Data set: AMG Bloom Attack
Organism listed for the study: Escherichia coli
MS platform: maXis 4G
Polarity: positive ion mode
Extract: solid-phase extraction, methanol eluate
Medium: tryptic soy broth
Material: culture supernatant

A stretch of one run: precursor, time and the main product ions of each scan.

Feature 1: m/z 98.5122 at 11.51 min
moz: [87.004, 90.947, 96.011, 96.996, 97.011]
intensity: [1.00, 0.07, 0.90, 0.12, 0.18]

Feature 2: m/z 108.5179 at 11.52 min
moz: [84.946, 86.004, 87.005, 95.011, 96.009, 98.015, 105.016]
intensity: [0.08, 0.03, 1.00, 0.17, 0.98, 0.17, 0.21]

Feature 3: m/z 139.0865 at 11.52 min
moz: [90.948, 96.043, 101.948, 108.069, 109.075, 119.952, 121.076, 122.080, 139.083]
intensity: [0.07, 0.13, 0.05, 0.18, 0.14, 0.12, 0.45, 0.07, 1.00]

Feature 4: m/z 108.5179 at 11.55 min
moz: [86.009, 86.954, 87.006, 90.953, 95.007, 96.010, 97.013, 98.134, 99.014, 99.947, 105.013]
intensity: [0.12, 0.11, 1.00, 0.10, 0.17, 0.52, 0.10, 0.04, 0.11, 0.08, 0.31]

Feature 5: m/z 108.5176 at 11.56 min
moz: [77.998, 86.005, 87.004, 88.005, 90.899, 95.011, 95.878, 96.009, 96.112, 96.894, 97.010, 98.015, 98.088, 99.952, 105.011, 106.018]
intensity: [0.10, 0.22, 1.00, 0.16, 0.05, 0.09, 0.05, 0.88, 0.05, 0.11, 0.24, 0.07, 0.09, 0.06, 0.10, 0.14]

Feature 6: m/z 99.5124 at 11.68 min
moz: [87.005, 88.006, 96.011, 97.010]
intensity: [0.41, 0.23, 0.40, 1.00]

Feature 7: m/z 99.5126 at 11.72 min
moz: [88.006, 96.010, 97.009]
intensity: [0.28, 0.19, 1.00]

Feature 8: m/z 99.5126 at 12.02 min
moz: [84.945, 88.003, 88.999, 94.941, 97.010, 98.005]
intensity: [0.03, 0.38, 0.06, 0.03, 1.00, 0.08]

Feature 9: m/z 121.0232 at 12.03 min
moz: [78.929, 79.056, 91.965, 96.943, 105.071, 106.017, 107.012, 111.017, 112.967, 114.983]
intensity: [0.04, 0.14, 0.15, 0.06, 1.00, 0.21, 0.20, 0.09, 0.05, 0.07]

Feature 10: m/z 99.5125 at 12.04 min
moz: [74.937, 86.006, 88.009, 92.943, 93.001, 97.009]
intensity: [0.04, 0.03, 0.13, 0.05, 0.02, 1.00]

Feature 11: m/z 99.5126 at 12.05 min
moz: [88.007, 96.858, 97.010, 98.006]
intensity: [0.31, 0.06, 1.00, 0.20]

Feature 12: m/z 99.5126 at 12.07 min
moz: [87.108, 88.006, 88.023, 89.002, 92.949, 93.892, 97.009, 97.955, 97.970]
intensity: [0.05, 0.10, 0.06, 0.13, 0.10, 0.06, 1.00, 0.04, 0.08]

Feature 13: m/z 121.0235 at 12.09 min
moz: [79.053, 89.004, 91.963, 97.012, 103.052, 105.070, 114.981, 115.963, 116.975, 119.013]
intensity: [0.08, 0.10, 0.09, 0.06, 0.04, 1.00, 0.23, 0.10, 0.34, 0.08]

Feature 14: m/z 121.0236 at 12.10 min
moz: [78.927, 79.056, 89.004, 96.940, 98.935, 105.069, 106.074, 114.979, 115.967, 115.986, 116.958, 117.961]
intensity: [0.07, 0.10, 0.11, 0.13, 0.09, 1.00, 0.07, 0.09, 0.05, 0.09, 0.09, 0.09]

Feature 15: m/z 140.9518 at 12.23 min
moz: [82.029, 90.950, 108.956, 114.966, 118.944, 120.014, 131.955, 131.972, 135.971, 137.989, 140.952]
intensity: [0.05, 0.05, 0.08, 0.05, 0.04, 0.03, 0.08, 0.06, 0.05, 0.06, 1.00]

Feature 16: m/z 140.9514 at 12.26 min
moz: [83.928, 117.936, 117.959, 117.987, 118.946, 123.063, 136.949, 140.952]
intensity: [0.08, 0.08, 0.07, 0.09, 0.09, 0.06, 0.15, 1.00]

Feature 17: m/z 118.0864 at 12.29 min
moz: [75.946, 76.933, 94.956, 108.011, 118.088]
intensity: [0.04, 0.11, 0.05, 0.07, 1.00]

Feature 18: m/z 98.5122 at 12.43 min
moz: [78.001, 79.016, 87.004, 88.025, 95.008, 96.009, 97.009]
intensity: [0.12, 0.08, 1.00, 0.06, 0.06, 0.51, 0.22]

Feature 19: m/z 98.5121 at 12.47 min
moz: [81.961, 86.020, 87.004, 88.024, 96.009, 97.006]
intensity: [0.10, 0.08, 1.00, 0.07, 0.87, 0.12]

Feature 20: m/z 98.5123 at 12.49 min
moz: [86.009, 87.004, 90.950, 95.010, 95.977, 96.009, 97.003]
intensity: [0.05, 0.72, 0.02, 0.25, 0.03, 1.00, 0.03]

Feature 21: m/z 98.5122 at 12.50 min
moz: [78.001, 86.010, 87.005, 88.005, 90.949, 95.012, 96.010]
intensity: [0.10, 0.16, 1.00, 0.04, 0.09, 0.09, 0.95]

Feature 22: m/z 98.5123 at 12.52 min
moz: [77.996, 78.923, 79.001, 79.019, 79.070, 86.975, 87.004, 87.057, 88.003, 88.022, 90.946, 95.014, 96.010, 96.081, 96.122, 97.008]
intensity: [0.03, 0.02, 0.03, 0.04, 0.02, 0.04, 0.89, 0.04, 0.03, 0.03, 0.06, 0.06, 1.00, 0.02, 0.03, 0.02]

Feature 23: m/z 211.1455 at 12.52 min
moz: [84.958, 86.097, 98.059, 100.075, 102.969, 114.089, 138.130, 139.037, 152.067, 154.027, 154.075, 161.033, 165.136, 166.032, 166.147, 175.051, 178.027, 178.959, 183.155, 184.157, 194.124, 211.147]
intensity: [0.15, 0.07, 0.10, 0.04, 0.05, 0.09, 0.10, 0.04, 0.04, 0.05, 0.15, 0.05, 0.04, 0.04, 0.05, 0.04, 0.04, 0.05, 0.13, 0.08, 0.04, 1.00]

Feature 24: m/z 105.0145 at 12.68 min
moz: [77.039, 103.053]
intensity: [0.58, 1.00]

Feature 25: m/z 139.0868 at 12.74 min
moz: [90.943, 96.061, 98.035, 106.958, 108.061, 108.079, 109.074, 109.954, 110.094, 111.090, 115.965, 116.974, 117.958, 119.944, 119.962, 120.055, 121.075, 126.966, 128.930, 128.960, 139.091]
intensity: [0.04, 0.08, 0.10, 0.14, 0.09, 0.09, 0.30, 0.09, 0.08, 0.12, 0.04, 0.17, 0.07, 0.10, 0.09, 0.09, 0.09, 0.13, 0.09, 0.05, 1.00]

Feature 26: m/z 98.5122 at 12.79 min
moz: [87.004, 87.123, 90.944, 93.010, 96.009, 97.012]
intensity: [1.00, 0.02, 0.03, 0.03, 0.91, 0.03]

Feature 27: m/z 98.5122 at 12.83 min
moz: [78.001, 87.004, 87.071, 90.947, 96.009]
intensity: [0.09, 1.00, 0.06, 0.09, 0.76]

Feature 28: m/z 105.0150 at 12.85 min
moz: [79.054, 100.999, 103.055]
intensity: [1.00, 0.26, 0.95]

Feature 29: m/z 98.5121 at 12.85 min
moz: [82.990, 86.007, 87.004, 89.961, 90.949, 96.009, 96.108, 96.126, 97.009]
intensity: [0.03, 0.04, 0.73, 0.03, 0.03, 1.00, 0.03, 0.02, 0.11]

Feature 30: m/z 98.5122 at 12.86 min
moz: [86.005, 87.005, 87.103, 89.940, 90.947, 95.011, 96.010]
intensity: [0.03, 1.00, 0.04, 0.03, 0.07, 0.05, 0.78]

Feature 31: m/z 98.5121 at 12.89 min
moz: [87.005, 87.039, 87.080, 89.940, 90.949, 92.949, 96.008, 97.008]
intensity: [1.00, 0.04, 0.05, 0.03, 0.06, 0.04, 0.96, 0.16]

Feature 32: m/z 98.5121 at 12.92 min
moz: [77.999, 86.005, 87.004, 88.006, 88.955, 95.010, 96.009]
intensity: [0.04, 0.08, 0.79, 0.04, 0.03, 0.04, 1.00]

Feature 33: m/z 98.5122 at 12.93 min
moz: [87.004, 95.956, 95.987, 96.009, 96.067, 96.101]
intensity: [0.62, 0.03, 0.03, 1.00, 0.04, 0.07]

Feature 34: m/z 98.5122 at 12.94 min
moz: [75.996, 77.997, 78.072, 87.004, 87.034, 90.947, 96.009]
intensity: [0.07, 0.07, 0.03, 0.59, 0.08, 0.06, 1.00]

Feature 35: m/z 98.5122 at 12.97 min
moz: [87.004, 89.943, 90.949, 96.009]
intensity: [0.43, 0.12, 0.08, 1.00]

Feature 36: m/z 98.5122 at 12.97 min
moz: [76.995, 77.999, 87.005, 88.004, 90.946, 95.010, 96.009]
intensity: [0.11, 0.06, 1.00, 0.05, 0.04, 0.02, 0.81]
